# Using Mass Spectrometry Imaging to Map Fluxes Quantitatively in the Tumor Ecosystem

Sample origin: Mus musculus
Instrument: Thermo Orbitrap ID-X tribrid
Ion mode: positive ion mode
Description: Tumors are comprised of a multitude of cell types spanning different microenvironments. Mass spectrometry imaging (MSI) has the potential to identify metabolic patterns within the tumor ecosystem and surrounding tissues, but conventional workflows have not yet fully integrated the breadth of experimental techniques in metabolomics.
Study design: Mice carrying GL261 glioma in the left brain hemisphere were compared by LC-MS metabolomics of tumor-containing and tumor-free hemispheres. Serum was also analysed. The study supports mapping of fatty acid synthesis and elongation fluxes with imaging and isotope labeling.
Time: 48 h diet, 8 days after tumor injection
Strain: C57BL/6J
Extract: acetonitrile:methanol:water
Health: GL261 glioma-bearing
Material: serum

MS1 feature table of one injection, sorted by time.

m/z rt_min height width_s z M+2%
122.060 13.00 4.3e3 47 - -
135.055 13.00 4.0e3 27 - -
476.853 13.04 5.5e3 38 - -
128.143 13.04 4.6e3 56 - -
176.967 13.08 3.1e4 85 - -
226.122 13.08 1.9e4 81 - -
122.094 13.08 7.5e3 16 - -
165.113 13.08 3.9e3 13 - -
435.930 13.08 3.7e3 27 - -
240.138 13.08 3.6e3 22 - -
127.075 13.11 5.3e3 78 - -
161.050 13.19 1.0e4 72 - -
296.917 13.19 9.9e3 114 - -
150.066 13.19 4.4e3 94 - -
145.097 13.19 3.9e3 16 - -
176.976 13.23 3.0e4 187 - -
141.051 13.23 1.5e4 236 - -
113.081 13.23 5.2e3 87 - -
75.100 13.23 5.0e3 90 - -
147.117 13.23 4.0e3 29 - -
552.857 13.26 3.4e4 101 - -
574.839 13.26 1.8e4 76 - -
144.986 13.26 1.1e4 69 - -
240.142 13.26 7.1e3 125 - -
572.850 13.26 6.6e3 103 - -
100.039 13.26 5.7e3 43 - -
182.118 13.26 5.4e3 138 - -
136.087 13.26 4.9e3 25 - -
388.184 13.26 4.6e3 27 - -
137.107 13.26 4.6e3 56 - -
444.332 13.26 4.0e3 13 - -
147.977 13.26 3.9e3 36 - -
150.055 13.26 3.6e3 22 - -
376.893 13.30 5.8e4 109 - -
276.196 13.30 3.3e4 418 - -
728.823 13.30 1.1e4 49 - -
120.024 13.30 8.4e3 76 - -
158.081 13.30 4.8e3 31 - -
299.258 13.30 4.3e3 29 - -
198.001 13.30 4.2e3 25 - -
142.123 13.30 4.2e3 45 - -
159.092 13.30 4.1e3 13 - -
135.117 13.30 3.4e3 11 - -
277.977 13.34 6.8e4 118 - -
236.950 13.34 3.6e4 105 - -
393.920 13.34 2.9e4 101 - -
116.002 13.34 8.7e3 129 - -
144.066 13.34 8.7e3 352 - -
280.105 13.34 8.6e3 330 - -
354.908 13.34 6.6e3 111 - -
314.928 13.34 4.2e3 58 - -
119.060 13.34 4.1e3 25 - -
210.087 13.34 4.0e3 25 - -
235.966 13.38 9.2e4 98 - -
87.044 13.38 5.1e3 45 - -
134.118 13.38 5.0e3 31 - -
212.165 13.38 4.9e3 16 - -
146.984 13.38 4.8e3 34 - -
218.940 13.41 7.6e3 72 - -
454.870 13.41 6.4e3 92 - -
99.080 13.41 5.3e3 18 - -
212.897 13.41 4.5e3 18 - -
100.024 13.45 1.3e4 136 - -
396.887 13.45 1.3e4 118 - -
772.772 13.45 1.1e4 92 - -
158.962 13.45 6.4e3 16 - -
125.082 13.45 5.4e3 118 - -
210.899 13.45 5.1e3 49 - -
121.065 13.45 4.3e3 35 - -
149.132 13.45 3.4e3 18 - -
149.096 13.45 3.4e3 13 - -
259.966 13.49 1.4e5 114 - -
572.863 13.49 6.2e4 58 - -
276.930 13.49 3.4e4 123 - -
398.875 13.49 3.3e4 69 - -
438.855 13.49 2.9e4 38 - -
748.827 13.49 2.6e4 69 - -
258.920 13.49 2.2e4 127 - -
596.808 13.49 1.7e4 98 - -
143.040 13.49 1.5e4 58 - -
236.909 13.49 8.4e3 118 - -
147.065 13.49 6.2e3 101 - -
88.113 13.49 5.1e3 18 - -
173.165 13.49 4.5e3 31 - -
214.144 13.49 4.5e3 18 - -
96.056 13.49 4.1e3 34 - -
168.069 13.53 1.6e5 245 1 -
594.845 13.53 4.7e4 9 - -
420.857 13.53 2.3e4 13 - -
770.809 13.53 1.9e4 9 - -
298.912 13.53 1.7e4 11 - -
596.821 13.53 1.1e4 25 - -
280.902 13.53 9.8e3 18 - -
335.131 13.53 8.5e3 72 - -
434.855 13.53 7.2e3 13 - -
140.071 13.53 6.6e3 247 - -
179.061 13.53 4.7e3 36 - -
197.117 13.53 4.6e3 16 - -
279.960 13.53 4.2e3 22 - -
174.113 13.53 4.1e3 38 - -
418.881 13.56 1.2e5 11 - -
440.863 13.56 9.7e4 9 - -
462.845 13.56 6.9e4 7 - -
616.827 13.56 3.4e4 7 - -
130.967 13.56 2.2e4 135 - -
182.085 13.56 2.1e4 236 - -
144.979 13.56 9.7e3 49 - -
150.077 13.56 5.3e3 27 - -
165.077 13.56 5.1e3 83 - -
178.086 13.56 4.5e3 87 - -
252.074 13.56 3.6e3 9 - -
202.924 13.60 6.1e4 11 - -
484.827 13.60 2.9e4 9 - -
281.948 13.60 2.7e4 22 - -
234.077 13.60 1.9e4 22 - -
116.082 13.60 1.1e4 27 - -
122.094 13.60 7.9e3 22 - -
179.035 13.64 9.1e3 9 - -
135.092 13.64 3.8e3 20 - -
186.944 13.68 8.1e3 27 - -
224.907 13.71 1.6e4 34 - -
432.838 13.75 1.4e4 23 - -
273.167 13.75 6.8e3 12 - -
309.131 13.75 6.0e3 21 - -
326.873 13.78 1.6e5 28 - -
370.863 13.78 5.2e4 28 - -
348.881 13.78 2.5e4 30 - -
128.941 13.78 2.1e4 10 - -
644.792 13.78 2.0e4 21 - -
128.967 13.78 1.5e4 19 - -
128.944 13.78 1.4e4 16 - -
432.864 13.78 1.4e4 30 - -
340.865 13.78 1.2e4 14 - -
600.828 13.78 1.1e4 25 - -
268.893 13.78 9.8e3 28 - -
666.774 13.78 7.6e3 12 - -
711.811 13.78 7.2e3 19 - -
128.935 13.78 6.7e3 8 - -
830.794 13.78 6.4e3 8 - -
162.929 13.78 5.7e3 27 - -
392.845 13.81 7.4e4 28 - -
234.923 13.81 5.1e4 16 - -
727.821 13.81 5.0e4 17 - -
296.918 13.81 5.0e4 19 - -
454.846 13.81 4.8e4 28 - -
252.928 13.81 4.8e4 19 - -
696.821 13.81 4.5e4 14 - -
380.900 13.81 4.5e4 17 - -
128.960 13.81 4.2e4 10 - -
538.828 13.81 4.1e4 28 - -
340.869 13.81 3.9e4 17 - -
358.893 13.81 3.9e4 17 - -
684.811 13.81 3.5e4 25 - -
128.948 13.81 3.4e4 19 - -
217.105 13.81 3.2e4 25 - -
168.942 13.81 2.9e4 14 - -
782.776 13.81 2.8e4 15 - -
476.828 13.81 2.8e4 28 - -
274.917 13.81 2.8e4 16 - -
550.838 13.81 2.7e4 17 - -
435.855 13.81 2.6e4 17 - -
128.963 13.81 2.5e4 15 - -
354.895 13.81 2.2e4 17 - -
234.909 13.81 2.2e4 21 - -
658.775 13.81 2.1e4 17 - -
393.298 13.81 1.9e4 28 - -
560.810 13.81 1.8e4 25 - -
128.943 13.81 1.8e4 14 - -
413.874 13.81 1.7e4 15 - -
720.776 13.81 1.6e4 15 - -
561.829 13.81 1.6e4 12 - -
173.078 13.81 1.5e4 23 - -
718.803 13.81 1.4e4 12 - -
185.115 13.81 1.4e4 17 - -
128.965 13.81 1.4e4 19 - -
128.939 13.81 1.3e4 23 - -
128.969 13.81 1.2e4 17 - -
261.131 13.81 1.2e4 25 - -
541.820 13.81 1.2e4 10 - -
102.974 13.81 1.2e4 12 - -
768.793 13.81 1.1e4 23 - -
728.323 13.81 1.1e4 15 - -
215.125 13.81 1.1e4 21 - -
559.856 13.81 1.1e4 14 - -
578.846 13.81 1.1e4 28 - -
645.811 13.81 1.1e4 12 - -
895.786 13.81 1.1e4 17 - -
791.795 13.81 1.0e4 15 - -
455.864 13.81 1.0e4 15 - -
790.775 13.81 1.0e4 23 - -
316.921 13.81 9.8e3 15 - -
770.314 13.81 9.8e3 12 - -
85.220 13.81 9.6e3 17 - -
697.323 13.81 9.6e3 10 - -
739.314 13.81 9.2e3 10 2 -
128.973 13.81 8.8e3 17 - -
422.885 13.81 8.7e3 10 - -
274.892 13.81 8.5e3 17 - -
234.904 13.81 8.4e3 17 - -
85.221 13.81 8.3e3 17 - -
